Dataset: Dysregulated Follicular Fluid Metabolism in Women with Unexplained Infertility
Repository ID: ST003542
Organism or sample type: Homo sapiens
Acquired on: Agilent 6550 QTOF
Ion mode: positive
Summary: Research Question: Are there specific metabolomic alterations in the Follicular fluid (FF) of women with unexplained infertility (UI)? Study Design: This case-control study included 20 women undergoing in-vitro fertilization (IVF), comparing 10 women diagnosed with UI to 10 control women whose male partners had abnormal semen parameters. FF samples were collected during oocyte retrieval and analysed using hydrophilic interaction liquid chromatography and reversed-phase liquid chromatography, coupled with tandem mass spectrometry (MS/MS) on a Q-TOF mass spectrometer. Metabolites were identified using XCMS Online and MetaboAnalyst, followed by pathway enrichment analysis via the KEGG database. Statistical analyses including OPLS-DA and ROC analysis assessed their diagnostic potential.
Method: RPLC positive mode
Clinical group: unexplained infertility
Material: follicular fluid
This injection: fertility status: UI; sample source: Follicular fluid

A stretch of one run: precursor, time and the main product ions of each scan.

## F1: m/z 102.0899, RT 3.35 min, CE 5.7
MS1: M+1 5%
  Ion m/z intensity
===================
 101.0763        12
 102.0898       100
 102.1248         5

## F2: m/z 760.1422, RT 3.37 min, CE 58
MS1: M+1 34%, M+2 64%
  Ion m/z intensity
===================
 138.0513         7
 155.9855         5
 179.0916         8
 180.0993        12
 208.1302       100

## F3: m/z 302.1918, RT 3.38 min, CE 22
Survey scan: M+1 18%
  Ion m/z intensity
===================
 102.0900       100
 123.1147        35
 128.1046        12
 208.1276         6
 243.1034         4
 302.1922        11

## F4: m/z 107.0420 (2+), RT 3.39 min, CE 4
  Ion m/z intensity
===================
 109.0490       100
 109.0783        44
 109.1024        67

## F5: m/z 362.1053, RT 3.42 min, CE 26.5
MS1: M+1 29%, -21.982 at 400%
  Ion m/z intensity
===================
 102.0527        15
 107.0450         6
 108.9401        89
 123.0429         4
 123.9615         5
 124.9335         6
 130.0836         6
 138.0499         8
 154.9816        39
 176.9448         7
 180.0927         9
 188.9025         8
 208.1297       100
 209.0662         6
 209.1319        15
 211.0856        13
 228.0839        11
 230.1097         4
 240.9401         4
 252.0926         5
 266.8694         4
 274.9985        18
 305.0459         6
 362.1020        16

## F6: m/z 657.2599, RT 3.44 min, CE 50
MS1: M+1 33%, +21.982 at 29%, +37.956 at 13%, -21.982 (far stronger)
  Ion m/z intensity
===================
 133.0002        10
 151.0715        10
 164.0640         5
 173.0539       100
 195.0988        19
 208.1288        54
 209.1304        12
 230.1105        36
 252.0888        10
 280.9044         4
 283.0900         4

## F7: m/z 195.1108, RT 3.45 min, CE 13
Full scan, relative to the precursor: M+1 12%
  Ion m/z intensity
===================
 108.0764         3
 109.0628         3
 110.0694         2
 111.0436         3
 111.9814         2
 113.0676         4
 114.9422         2
 118.9905         3
 120.9895         4
 135.0434         8
 136.0368         3
 137.9937         2
 138.0636        35
 138.9854         2
 139.0712         3
 148.0385         2
 154.0467         2
 154.0682         2
 168.0471         4
 178.0814         3
 179.1139         6
 195.1095       100

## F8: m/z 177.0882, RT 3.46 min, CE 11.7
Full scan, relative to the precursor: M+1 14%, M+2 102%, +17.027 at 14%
  Ion m/z intensity
===================
 101.0160        48
 102.0203         6
 103.0506        18
 105.0259         9
 105.0671         9
 109.0510        13
 111.0400         5
 114.0887         4
 114.9819        14
 116.9931         5
 117.9955         6
 118.9917        37
 119.0267       100
 119.9844         6
 121.0229        19
 131.0467         6
 134.9665         9
 136.0733         5
 137.0455         8
 138.0513        22
 149.0566        22
 150.0526        21
 151.0967         6
 177.0845        12

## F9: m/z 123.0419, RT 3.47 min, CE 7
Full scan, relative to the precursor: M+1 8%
  Ion m/z intensity
===================
 105.0316         5
 107.0470         2
 110.0313         4
 123.0412       100

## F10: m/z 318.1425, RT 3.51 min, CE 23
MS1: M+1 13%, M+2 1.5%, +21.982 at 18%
  Ion m/z intensity
===================
 166.0831         4
 179.0902         5
 180.0989         8
 208.1301       100
 209.1335         4

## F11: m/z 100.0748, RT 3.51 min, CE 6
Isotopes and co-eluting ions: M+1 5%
  Ion m/z intensity
===================
 100.0741       100
 100.1116         1

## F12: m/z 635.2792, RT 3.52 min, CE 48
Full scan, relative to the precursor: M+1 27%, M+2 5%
  Ion m/z intensity
===================
 180.0990         5
 208.1297       100

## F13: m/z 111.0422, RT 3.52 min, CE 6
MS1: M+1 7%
  Ion m/z intensity
===================
 110.0331         2
 111.0420       100
 111.0799        11

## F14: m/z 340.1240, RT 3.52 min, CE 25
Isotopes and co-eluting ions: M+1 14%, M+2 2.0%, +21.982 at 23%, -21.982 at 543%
  Ion m/z intensity
===================
 133.0026         5
 138.0508         5
 139.0717         8
 151.0729         9
 152.0747         7
 167.0677        14
 173.0536       100
 180.0996        12
 181.0999         5
 188.0375         7
 195.0979         8
 201.0728        12
 208.1295        61
 209.1317        14
 217.0379         5
 217.0795        13
 230.1083        19
 312.0746         4

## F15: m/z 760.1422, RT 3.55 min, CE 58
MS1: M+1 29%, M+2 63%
  Ion m/z intensity
===================
 111.0411         8
 138.0530         6
 179.0914         6
 180.0991        10
 208.1290       100

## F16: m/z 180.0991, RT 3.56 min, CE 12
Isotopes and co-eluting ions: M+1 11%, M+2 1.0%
  Ion m/z intensity
===================
 105.0316         2
 111.0403         8
 112.0448         3
 121.0207         5
 122.0571         9
 136.0703         5
 138.0521        46
 150.0626         2
 180.0993       100

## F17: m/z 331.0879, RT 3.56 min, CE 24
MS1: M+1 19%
  Ion m/z intensity
===================
 142.0598         6
 181.0754         4
 182.0794         6
 182.0913         5
 198.0899         6
 210.0872         5
 211.0830         9
 226.0803        17
 242.0769         7
 253.0686         8
 253.0942         6
 254.0774        41
 255.0726         9
 256.0941         8
 268.0918        10
 270.0720       100
 271.0735         9
 284.0874         8
 331.0870        93

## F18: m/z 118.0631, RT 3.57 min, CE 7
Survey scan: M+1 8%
  Ion m/z intensity
===================
 101.0132         1
 118.0632       100

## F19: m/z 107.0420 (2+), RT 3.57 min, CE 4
  Ion m/z intensity
===================
 109.0490        18
 109.0746       100
 109.0958        41
 110.0367        14
 111.0418        29

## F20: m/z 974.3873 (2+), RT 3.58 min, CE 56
  Ion m/z intensity
===================
 144.0710        30
 146.0570        36
 164.9268        16
 187.0594        19
 188.0659        40
 208.1306       100
 247.1422        33
 362.1101        12
 363.1080        11
 365.0240        14
 379.0678         9
 391.0474        29
 442.9519        13
 442.9812         9
 449.7948        12
 457.0695        16
 499.0468         8
 565.2045        14
 591.8834         7
 668.1520         5

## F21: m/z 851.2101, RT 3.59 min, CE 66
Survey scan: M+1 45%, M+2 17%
  Ion m/z intensity
===================
 111.0435         5
 138.0514        10
 179.0875         8
 180.0996         6
 207.9209         4
 208.1299       100
 223.0200         4
 306.8437         4
 347.1348         6
 434.8752         5
 547.0546         5
 719.0094         5

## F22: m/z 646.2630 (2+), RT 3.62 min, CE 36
  Ion m/z intensity
===================
 208.1296       100
 340.1141         7
 391.0492        10

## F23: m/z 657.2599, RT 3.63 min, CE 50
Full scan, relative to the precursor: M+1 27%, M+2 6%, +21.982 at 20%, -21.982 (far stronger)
  Ion m/z intensity
===================
 122.0458         7
 132.9995        15
 151.0739        42
 173.0542        95
 179.0917         7
 201.0705        20
 208.1290       100
 209.1336        21
 217.0802        17
 230.1116        37
 237.0207        14
 281.0496         8
 294.9346         4
 310.0432         4
 321.9285         5
 330.9382         6
 408.7309         7

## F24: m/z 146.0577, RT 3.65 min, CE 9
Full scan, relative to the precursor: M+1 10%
  Ion m/z intensity
===================
 117.0560        15
 118.0628       100
 119.0675        10
 144.0693         5
 146.0567        65

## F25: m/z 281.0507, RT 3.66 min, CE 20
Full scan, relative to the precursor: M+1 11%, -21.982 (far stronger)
  Ion m/z intensity
===================
 100.9899        13
 105.1029        28
 111.0400        61
 117.0674       100
 123.0398        82
 124.0458        90
 133.9009        28
 136.0720        90
 149.0226        36
 149.9608        74
 150.0742        31
 151.0729        83
 153.9213        40
 168.0694        23
 169.9282        14
 173.0564        67
 181.0780        20
 186.9787        37
 192.9352        38
 207.0031        32
 216.0956        62
 217.0790        46
 221.8214        36
 222.0488        27
 229.1149        29
 237.1183        45
 238.9118        20
 239.0835        52

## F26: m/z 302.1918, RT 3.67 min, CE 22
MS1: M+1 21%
  Ion m/z intensity
===================
 102.0897       100
 123.1146        23
 124.1163         5
 128.1028         7
 168.0412         5
 195.0890         4
 202.1021         7
 208.1281         6
 302.1922        15

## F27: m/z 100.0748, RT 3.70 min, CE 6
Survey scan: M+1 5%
  Ion m/z intensity
===================
 100.0741       100
 100.1012         1

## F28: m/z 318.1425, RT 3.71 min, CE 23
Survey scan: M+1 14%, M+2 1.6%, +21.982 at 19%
  Ion m/z intensity
===================
 138.0518         5
 180.0988        10
 208.1304       100
 209.1335         6

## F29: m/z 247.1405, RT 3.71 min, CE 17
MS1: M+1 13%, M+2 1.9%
  Ion m/z intensity
===================
 118.0630        11
 144.0782        20
 146.0577        78
 147.0600         7
 170.0564         6
 188.0674       100
 189.0709         6

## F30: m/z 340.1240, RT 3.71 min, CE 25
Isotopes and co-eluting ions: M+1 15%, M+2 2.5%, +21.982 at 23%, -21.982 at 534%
  Ion m/z intensity
===================
 110.9875         5
 111.0418        11
 123.0422        13
 132.9994         7
 139.0634         7
 151.0717        32
 152.0772         9
 165.0775         4
 167.0674        27
 173.0539       100
 174.0567        11
 180.0997         4
 195.0987         7
 201.0717         7
 208.1297        88
 217.0790         4
 230.1125        23

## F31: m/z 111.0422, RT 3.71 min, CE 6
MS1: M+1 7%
  Ion m/z intensity
===================
 111.0422       100
 111.0793        12

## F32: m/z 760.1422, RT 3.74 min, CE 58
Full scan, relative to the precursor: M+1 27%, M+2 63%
  Ion m/z intensity
===================
 152.1043         5
 179.0915         4
 180.1015        12
 208.1299       100

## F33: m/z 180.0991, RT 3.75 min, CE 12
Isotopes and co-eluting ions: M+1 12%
  Ion m/z intensity
===================
 111.0411        12
 121.0200         3
 123.0785         2
 137.0425         7
 138.0520        57
 139.0555         5
 150.0519         6
 180.0993       100

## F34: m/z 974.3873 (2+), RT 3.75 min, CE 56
  Ion m/z intensity
===================
 208.1311       100
 230.1163        24
 362.1067        26
 386.9634         7
 480.0195        20
 563.1943        15
 600.0518         9

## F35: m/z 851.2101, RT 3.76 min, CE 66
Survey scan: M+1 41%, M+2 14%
  Ion m/z intensity
===================
 108.9399        24
 111.0407        23
 137.0424        12
 138.0508        12
 179.0916         9
 180.0992         8
 208.1301       100
 231.1121         6
 258.8182         6
 294.9366        10
 295.3195         5
 322.9656        10
 333.0382         8
 364.8488        10
 378.0239         6
 384.8733        11
 426.0598        14
 459.0003         6
 484.9953         8

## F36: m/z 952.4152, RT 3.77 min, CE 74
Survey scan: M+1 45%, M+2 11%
  Ion m/z intensity
===================
 180.0985         6
 188.0661        11
 208.1303       100
 362.1006        22
 363.1020         6
 386.8019         9
 406.9349        11
 500.7988        15
 532.7639         8
 555.8886         6
 568.9759         5
 585.8666         7
 612.0646         9
 658.7930         7
 720.9075         6
 783.4858         9

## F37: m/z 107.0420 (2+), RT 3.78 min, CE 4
  Ion m/z intensity
===================
 109.0515       100
 109.0844        30

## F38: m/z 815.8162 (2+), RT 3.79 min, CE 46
  Ion m/z intensity
===================
 208.1299       100
 209.1340        13
 356.0898         5
 407.0264         5
 504.1412         5
 563.2128         4

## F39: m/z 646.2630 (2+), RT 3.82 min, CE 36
  Ion m/z intensity
===================
 208.1298       100
 259.0688         5
 391.0486        15
 539.1033         5

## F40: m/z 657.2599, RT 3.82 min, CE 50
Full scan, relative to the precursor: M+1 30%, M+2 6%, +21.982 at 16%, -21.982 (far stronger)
  Ion m/z intensity
===================
 133.0000        11
 151.0743         8
 167.0663         6
 173.0545        35
 180.1003         5
 195.0981        14
 201.0741        12
 208.1289       100
 209.1343         8
 210.1342         4
 217.0791         5
 230.1120        27
 237.0248         5
 281.0496         5
 310.0497         6
